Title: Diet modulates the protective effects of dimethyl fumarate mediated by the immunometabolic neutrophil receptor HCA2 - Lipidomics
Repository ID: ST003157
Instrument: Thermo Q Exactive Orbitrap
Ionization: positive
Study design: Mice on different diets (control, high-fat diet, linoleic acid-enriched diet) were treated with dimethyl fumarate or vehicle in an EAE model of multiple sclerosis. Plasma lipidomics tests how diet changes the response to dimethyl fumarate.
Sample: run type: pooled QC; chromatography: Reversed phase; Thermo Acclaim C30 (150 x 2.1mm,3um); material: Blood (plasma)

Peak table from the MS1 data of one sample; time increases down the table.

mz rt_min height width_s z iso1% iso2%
1020.796 18.90 1.9e5 10 1 63 34
1033.794 18.90 1.5e5 8 - - -
983.779 18.90 1.3e5 12 - - -
647.501 18.90 1.3e5 10 1 59 -
1745.365 18.90 1.2e5 6 - - -
832.713 18.90 8.7e4 10 - - -
1042.794 18.92 1.0e5 20 1 60 -
909.693 18.92 8.7e4 29 - - -
685.551 18.94 1.3e5 17 1 47 -
1568.307 18.97 1.7e5 9 1 95 89
1746.376 18.97 1.2e5 14 1 106 -
837.636 19.01 1.9e6 10 1 55 20
599.503 19.01 1.1e6 8 1 44 -
799.680 19.01 7.7e5 8 1 55 20
1620.335 19.01 4.9e5 7 1 110 59
858.727 19.01 3.7e5 14 1 65 -
895.739 19.01 3.0e5 26 1 49 -
845.742 19.01 2.8e5 8 - - -
889.650 19.01 1.8e5 10 1 61 -
700.657 19.01 1.7e5 8 1 54 -
891.782 19.01 1.3e5 21 - - -
635.537 19.01 1.1e5 8 - - -
1697.367 19.01 1.0e5 14 - - -
1025.625 19.01 9.8e4 8 - - -
917.794 19.01 9.7e4 13 - - -
711.568 19.03 3.7e5 12 1 43 -
685.434 19.03 1.2e5 63 - - -
936.765 19.06 2.2e5 14 1 52 -
941.721 19.06 2.1e5 12 - - -
316.187 19.09 1.7e5 43 - - -
1350.371 19.11 1.1e6 11 1 127 -
1217.386 19.11 4.2e5 12 1 103 76
1216.385 19.11 3.3e5 14 - - -
2036.546 19.11 1.3e5 9 1 128 105
904.737 19.11 1.1e5 16 1 74 -
866.722 19.14 1.6e6 24 1 60 -
871.677 19.14 1.4e6 24 1 63 -
731.615 19.14 1.2e6 10 1 53 13
726.659 19.14 1.1e6 10 1 49 11
757.630 19.14 7.6e5 12 1 53 20
752.675 19.14 7.6e5 10 1 47 19
887.651 19.14 1.8e5 22 1 62 -
535.471 19.14 1.2e5 10 - - -
865.688 19.14 1.1e5 19 - - -
689.584 19.14 1.1e5 17 1 55 -
481.424 19.14 1.1e5 10 - - -
854.723 19.14 1.1e5 21 1 48 -
860.734 19.14 1.1e5 20 - - -
747.588 19.14 9.4e4 9 - - -
622.891 19.14 9.2e4 43 - - -
1772.394 19.14 8.8e4 22 1 166 -
989.697 19.17 2.8e6 10 1 70 33
840.706 19.17 1.6e6 10 1 56 -
845.661 19.17 1.4e6 10 1 62 -
1010.791 19.17 7.6e5 9 1 59 20
1009.795 19.17 4.5e5 9 - - -
997.801 19.17 3.8e5 9 1 36 -
1874.440 19.17 2.8e5 10 1 126 -
1925.457 19.17 2.6e5 7 1 74 -
961.779 19.17 2.5e5 18 - - -
1041.712 19.17 2.2e5 10 1 65 24
509.456 19.17 2.1e5 10 1 44 -
730.613 19.17 1.8e5 10 - - -
861.636 19.17 1.6e5 10 1 47 -
935.708 19.17 1.3e5 16 1 74 -
1049.756 19.17 1.2e5 10 1 74 -
1177.686 19.17 1.2e5 9 1 67 -
621.487 19.17 1.1e5 16 - - -
923.807 19.17 1.0e5 15 - - -
1127.670 19.17 1.0e5 15 1 77 -
1018.781 19.21 3.8e5 11 1 83 -
1023.739 19.21 3.4e5 11 1 69 -
735.567 19.21 2.9e5 18 1 67 -
922.759 19.21 2.8e5 15 - - -
930.752 19.21 2.0e5 15 1 76 -
1132.886 19.21 1.5e5 17 1 76 -
1044.796 19.21 1.4e5 11 1 58 -
927.720 19.21 1.4e5 13 - - -
608.875 19.23 1.0e5 40 - - -
545.456 19.23 8.6e4 23 - - -
863.651 19.26 2.0e5 35 1 61 -
687.567 19.26 1.1e5 11 - - -
892.738 19.28 3.6e6 14 1 62 -
897.694 19.28 3.1e6 13 1 69 -
889.667 19.28 5.5e5 11 1 65 19
913.668 19.28 3.7e5 12 1 65 -
571.471 19.28 1.9e5 14 - - -
1824.424 19.28 1.6e5 18 1 128 -
923.613 19.28 9.3e4 14 - - -
939.682 19.30 1.8e6 17 1 63 27
960.775 19.30 4.9e5 18 - - -
778.690 19.30 4.0e5 21 - - -
783.646 19.30 3.7e5 16 1 54 -
917.721 19.30 3.4e5 8 - - -
962.781 19.30 1.1e5 18 1 62 -
934.763 19.30 9.2e4 9 - - -
912.764 19.33 3.5e5 14 1 57 -
809.661 19.33 2.3e5 17 1 52 -
891.707 19.33 2.0e5 14 - - -
2110.567 19.33 1.1e5 6 - - -
685.551 19.33 1.0e5 14 - - -
804.706 19.36 2.7e5 34 - - -
886.697 19.36 1.0e5 15 - - -
915.682 19.39 2.2e6 9 1 67 27
936.776 19.39 7.4e5 11 1 50 -
1777.426 19.39 6.9e5 9 1 68 -
779.694 19.39 2.5e5 22 - - -
648.891 19.39 2.1e5 143 - - -
890.780 19.39 2.1e5 15 - - -
903.720 19.39 2.1e5 9 - - -
498.901 19.39 1.9e5 195 - - -
1103.670 19.39 1.7e5 15 - - -
393.296 19.39 1.1e5 45 - - -
908.763 19.39 1.0e5 9 - - -
842.721 19.41 4.2e6 19 1 65 -
1826.440 19.41 2.9e6 8 1 102 74
847.677 19.41 2.4e6 28 1 57 -
985.793 19.41 1.7e6 11 - - -
1020.798 19.41 1.6e6 13 1 81 -
597.486 19.41 1.4e6 11 1 40 -
599.502 19.41 1.4e6 11 - - -
877.726 19.41 1.1e6 19 1 70 -
1025.753 19.41 1.0e6 11 1 75 25
647.501 19.41 7.8e5 11 1 37 -
1800.426 19.41 5.2e5 15 1 137 -
1871.499 19.41 4.9e5 7 - - -
1850.441 19.41 4.6e5 8 1 117 81
880.737 19.41 3.9e5 18 - - -
1830.455 19.41 3.2e5 8 - - -
1774.406 19.41 3.0e5 14 1 143 -
1221.670 19.41 2.8e5 7 1 100 -
1823.498 19.41 2.7e5 9 - - -
1803.434 19.41 2.4e5 11 - - -
956.765 19.41 2.2e5 11 1 72 -
961.937 19.41 2.0e5 9 - - -
969.831 19.41 1.8e5 11 - - -
930.749 19.41 1.8e5 11 - - -
835.676 19.41 1.7e5 26 - - -
770.850 19.41 1.5e5 79 - - -
850.688 19.41 1.4e5 21 - - -
961.722 19.41 1.3e5 11 1 73 -
811.602 19.41 1.0e5 13 - - -
1876.456 19.44 4.1e6 7 1 131 93
816.705 19.44 3.5e6 11 1 54 -
986.789 19.44 3.0e6 11 1 52 20
623.501 19.44 2.5e6 12 1 53 -
1424.386 19.44 1.4e6 7 1 141 -
822.663 19.44 1.4e6 9 - - -
1017.712 19.44 1.0e6 11 1 64 -
974.805 19.44 7.1e5 11 - - -
1153.684 19.44 6.0e5 9 1 64 -
1290.402 19.44 4.8e5 12 1 85 104
1927.472 19.44 4.1e5 7 - - -
1289.661 19.44 3.3e5 9 - - -
1034.700 19.44 2.9e5 7 1 64 -
1873.506 19.44 2.9e5 7 - - -
882.774 19.44 2.7e5 7 1 71 -
885.693 19.44 2.5e5 18 - - -
887.730 19.44 2.2e5 8 - - -
634.875 19.44 2.2e5 131 - - -
958.780 19.44 2.1e5 8 - - -
1357.645 19.44 2.0e5 7 - - -
1431.385 19.44 2.0e5 7 - - -
1008.687 19.44 1.2e5 9 - - -
1036.809 19.49 2.1e5 9 - - -
886.748 19.49 2.0e5 26 - - -
1698.378 19.51 4.0e6 10 1 118 -
1015.712 19.51 5.8e5 13 1 61 -
1748.391 19.51 4.3e5 13 1 128 -
787.619 19.55 3.6e6 10 1 53 19
1672.364 19.55 2.8e6 7 1 125 -
1515.347 19.55 1.8e6 10 1 96 56
807.716 19.55 1.2e6 10 1 82 31
1596.333 19.55 8.0e5 10 1 128 -
749.664 19.55 5.7e5 10 1 68 -
975.606 19.55 4.3e5 10 - - -
898.765 19.55 4.1e5 23 - - -
1571.317 19.55 4.1e5 7 - - -
1043.595 19.55 2.7e5 10 - - -
872.752 19.55 2.4e5 10 - - -
805.710 19.55 2.1e5 27 - - -
338.341 19.55 2.1e5 85 - - -
966.582 19.55 2.0e5 8 - - -
595.471 19.55 1.4e5 8 - - -
1489.332 19.58 3.5e6 8 1 106 52
968.767 19.58 3.3e6 11 1 76 -
761.604 19.58 3.1e6 10 1 48 15
1622.348 19.58 2.9e6 10 1 111 60
493.424 19.58 2.8e6 10 1 35 -
1463.315 19.58 2.8e6 8 1 90 54
795.719 19.58 1.7e6 16 1 30 -
973.723 19.58 1.5e6 10 1 62 -
781.701 19.58 1.2e6 10 1 65 -
839.632 19.58 7.6e5 7 1 86 -
1510.260 19.58 7.5e5 8 - - -
657.520 19.58 6.9e5 11 - - -
369.350 19.58 6.0e5 12 - - -
949.594 19.58 4.6e5 14 - - -
1512.263 19.58 3.7e5 10 - - -
1017.579 19.58 3.5e5 10 - - -
1536.274 19.58 3.3e5 8 1 136 -
580.903 19.58 3.0e5 86 - - -
1645.416 19.58 2.8e5 13 - - -
1484.245 19.58 2.8e5 8 - - -
370.354 19.58 2.6e5 8 - - -
1617.392 19.58 2.5e5 8 - - -
907.620 19.58 2.5e5 7 - - -
831.607 19.58 2.5e5 10 - - -
830.607 19.58 2.4e5 10 - - -
566.888 19.58 2.2e5 176 - - -
628.373 19.58 1.7e5 20 - - -
906.823 19.58 1.4e5 34 - - -
836.733 19.58 1.4e5 15 - - -
439.377 19.60 1.4e6 10 1 29 -
577.518 19.60 9.0e5 15 1 51 -
1724.391 19.60 7.0e5 16 1 147 -
711.568 19.60 6.7e5 15 1 54 -
938.778 19.60 3.3e5 26 1 55 -
888.712 19.60 3.3e5 32 - - -
1648.364 19.65 4.1e6 12 1 112 73
1572.333 19.65 3.4e6 11 1 98 57
1674.376 19.65 2.7e6 14 1 120 65
1541.360 19.65 7.5e5 8 1 101 -
911.709 19.65 4.4e5 25 1 83 -
830.722 19.65 2.9e5 32 1 60 -
706.612 19.65 2.5e5 11 - - -
838.837 19.65 1.6e5 106 - - -
519.440 19.67 4.4e6 12 1 37 -
941.698 19.67 4.0e6 16 1 76 -
601.518 19.67 3.7e6 12 1 43 11
1700.393 19.67 3.4e6 10 1 97 -
575.502 19.67 3.4e6 15 1 47 -
1726.410 19.67 3.1e6 12 1 99 -
1598.347 19.67 2.2e6 11 1 101 64
903.742 19.67 1.9e6 13 - - -
932.768 19.67 1.8e6 12 1 61 -
1828.457 19.67 1.7e6 16 1 114 -
839.651 19.67 1.5e6 9 - - -
856.737 19.67 1.5e6 13 1 51 -
962.789 19.67 1.4e6 13 1 59 -
924.781 19.67 1.3e6 13 - - -
906.752 19.67 1.2e6 13 1 62 -
813.637 19.67 1.2e6 9 1 69 20
1776.424 19.67 9.4e5 17 1 112 -
1750.409 19.67 8.2e5 17 1 125 -
937.724 19.67 5.9e5 13 1 78 -
929.736 19.67 5.8e5 12 - - -
861.692 19.67 5.8e5 17 1 61 97
860.740 19.67 5.7e5 7 - - -
834.730 19.67 5.4e5 11 - - -
905.748 19.67 5.3e5 10 - - -
1129.686 19.67 5.0e5 10 1 43 -
859.748 19.67 4.7e5 9 - - -
841.654 19.67 3.7e5 13 - - -
959.787 19.67 3.5e5 29 - - -
1197.673 19.67 2.9e5 10 - - -
1824.507 19.67 2.3e5 17 - - -
1179.701 19.67 1.8e5 10 - - -
552.505 19.67 1.8e5 12 - - -
862.748 19.67 1.7e5 10 - - -
775.681 19.67 1.7e5 11 - - -
991.713 19.72 2.1e6 16 1 70 62
1499.409 19.72 2.1e6 9 1 117 103
1498.408 19.72 1.3e6 9 - - -
1879.478 19.72 1.2e6 13 - - -
1012.807 19.72 9.0e5 16 1 56 -
1043.727 19.72 2.6e5 10 1 64 -
784.865 19.72 1.7e5 14 - - -
547.471 19.76 2.8e6 19 1 38 -
1752.423 19.76 2.0e6 12 1 106 -
1651.380 19.76 1.5e6 19 1 48 -
1365.423 19.76 4.7e5 9 - - -
1011.810 19.76 4.1e5 13 - - -
1677.397 19.80 1.3e6 18 1 65 -
1802.440 19.80 1.1e6 16 1 122 -
865.666 19.80 1.1e6 11 1 61 -
827.713 19.80 1.1e6 13 1 49 -
1853.457 19.80 5.2e5 13 - - -
886.760 19.80 5.1e5 11 - - -
1904.491 19.80 3.1e5 9 - - -
545.455 19.80 2.2e5 16 - - -
573.486 19.82 3.6e6 26 1 42 -
891.683 19.82 2.2e6 24 1 61 -
1702.407 19.82 1.7e6 20 1 98 74
1728.424 19.87 3.1e6 23 1 123 -
1731.436 19.87 1.1e6 14 - - -
1723.470 19.87 7.1e5 22 1 78 -
621.487 19.87 2.6e5 13 - - -
577.572 19.87 2.0e5 15 - - -
934.669 19.87 1.8e5 8 - - -
938.791 19.90 4.4e6 10 1 51 22
1775.502 19.90 3.4e6 13 1 101 55
937.794 19.90 3.2e6 13 - - -
1001.753 19.90 2.8e6 38 1 67 -
882.754 19.90 2.1e6 15 1 68 -
1105.685 19.90 1.4e6 10 1 62 -
571.471 19.90 8.5e5 10 1 30 -
1173.673 19.90 8.4e5 10 1 68 -
1241.662 19.90 7.0e5 12 1 70 -
887.710 19.90 6.6e5 19 - - -
986.701 19.90 6.5e5 10 - - -
1664.398 19.90 5.2e5 10 - - -
897.890 19.90 5.1e5 10 - - -
959.683 19.90 5.1e5 12 1 66 76
914.779 19.90 4.7e5 22 1 57 -
1798.443 19.90 4.1e5 12 - - -
687.568 19.90 3.5e5 15 - - -
852.853 19.90 2.4e5 71 - - -
617.512 19.90 2.2e5 18 - - -
716.878 19.90 2.2e5 145 - - -
1022.815 19.94 3.4e6 12 1 70 -
780.706 19.94 2.7e6 15 1 56 19
754.690 19.94 2.0e6 12 1 47 11
909.773 19.94 1.6e6 26 - - -
785.661 19.94 1.1e6 15 1 49 -
759.646 19.94 9.9e5 12 1 40 -
1027.771 19.94 9.2e5 15 1 88 -
811.677 19.94 8.6e5 18 1 67 -
914.727 19.94 6.3e5 22 - - -
958.784 19.94 4.6e5 28 - - -
1309.652 19.94 4.3e5 10 - - -
703.620 19.94 4.0e5 12 - - -
509.455 19.94 2.5e5 18 - - -
1017.728 19.94 2.3e5 22 1 97 -
888.761 19.94 2.2e5 26 - - -
889.769 19.94 2.2e5 22 - - -
702.862 19.94 2.0e5 83 - - -
823.509 19.94 2.0e5 27 - - -
787.604 19.94 1.5e5 21 - - -
853.727 19.98 2.7e6 19 1 60 19
806.722 19.98 2.6e6 18 1 42 -
1574.426 19.98 2.3e6 10 - - -
1825.517 19.98 1.7e6 10 1 127 74
1799.506 19.98 1.5e6 10 1 121 -
1749.489 19.98 1.1e6 15 1 102 101
649.518 19.98 9.0e5 19 1 51 -
1773.490 19.98 6.3e5 15 1 105 -
1875.530 19.98 5.7e5 11 - - -
1438.442 19.98 4.8e5 8 - - -
984.799 19.98 3.7e5 15 1 51 -
1441.439 19.98 3.6e5 11 - - -
535.471 19.98 3.5e5 20 - - -
1740.424 19.98 3.2e5 15 - - -
918.807 19.98 2.3e5 22 - - -
605.604 19.98 1.8e5 27 - - -
759.571 19.98 1.6e5 47 - - -
967.713 20.03 4.1e6 11 1 63 59
597.487 20.03 3.2e6 13 1 41 -
941.698 20.03 2.9e6 13 1 60 -
1854.471 20.03 2.6e6 11 1 138 -
832.738 20.03 2.5e6 22 1 49 -
1778.439 20.03 2.4e6 24 1 129 -
988.806 20.03 2.2e6 13 1 56 -
1880.489 20.03 2.0e6 13 1 142 108
647.502 20.03 1.6e6 11 - - -
962.790 20.03 1.4e6 11 - - -
987.811 20.03 1.3e6 13 - - -
1019.729 20.03 1.0e6 8 1 67 -
1849.526 20.03 6.8e5 12 1 102 -
1907.507 20.03 5.8e5 16 1 65 -
931.763 20.03 5.1e5 21 - - -
1155.702 20.03 4.6e5 11 - - -
871.845 20.03 3.7e5 22 - - -
913.777 20.03 3.5e5 16 - - -
607.390 20.03 1.5e5 22 - - -
837.693 20.08 8.9e5 15 1 50 -
1793.465 20.08 4.9e5 13 - - -
1716.424 20.08 2.8e5 11 - - -
1003.770 20.12 4.5e6 12 1 69 -
863.709 20.12 3.8e6 12 1 70 18
889.725 20.12 3.0e6 10 1 61 -
561.487 20.12 4.4e5 19 - - -
939.739 20.16 7.9e5 14 1 52 -
1884.511 20.16 7.7e5 14 - - -
943.713 20.19 4.1e6 11 1 63 -
934.783 20.19 3.0e6 19 1 57 -
908.768 20.19 2.8e6 29 - - -
1647.444 20.19 2.2e6 11 1 126 -
841.668 20.19 1.7e6 11 1 52 -
995.729 20.19 1.6e6 17 1 65 -
963.812 20.19 1.5e6 33 - - -
1827.531 20.19 1.3e6 11 1 127 -
1131.701 20.19 9.9e5 11 - - -
1859.506 20.19 9.9e5 30 - - -
893.684 20.19 8.2e5 12 - - -
1075.913 20.19 6.4e5 19 - - -
1049.899 20.19 4.9e5 19 - - -
1014.824 20.19 4.5e5 7 - - -
1199.693 20.19 4.5e5 11 - - -
1513.464 20.19 4.4e5 8 - - -
1878.556 20.19 3.6e5 8 - - -
1853.536 20.19 3.5e5 8 - - -
1699.474 20.24 3.3e6 9 1 137 -
1673.460 20.24 3.3e6 9 1 90 -
815.653 20.24 2.2e6 9 1 46 24
964.806 20.24 2.2e6 14 1 54 26
1801.518 20.24 1.6e6 9 1 173 -
803.713 20.24 1.2e6 9 1 36 -
897.865 20.24 9.8e5 6 - - -
1775.505 20.24 9.7e5 11 1 129 -
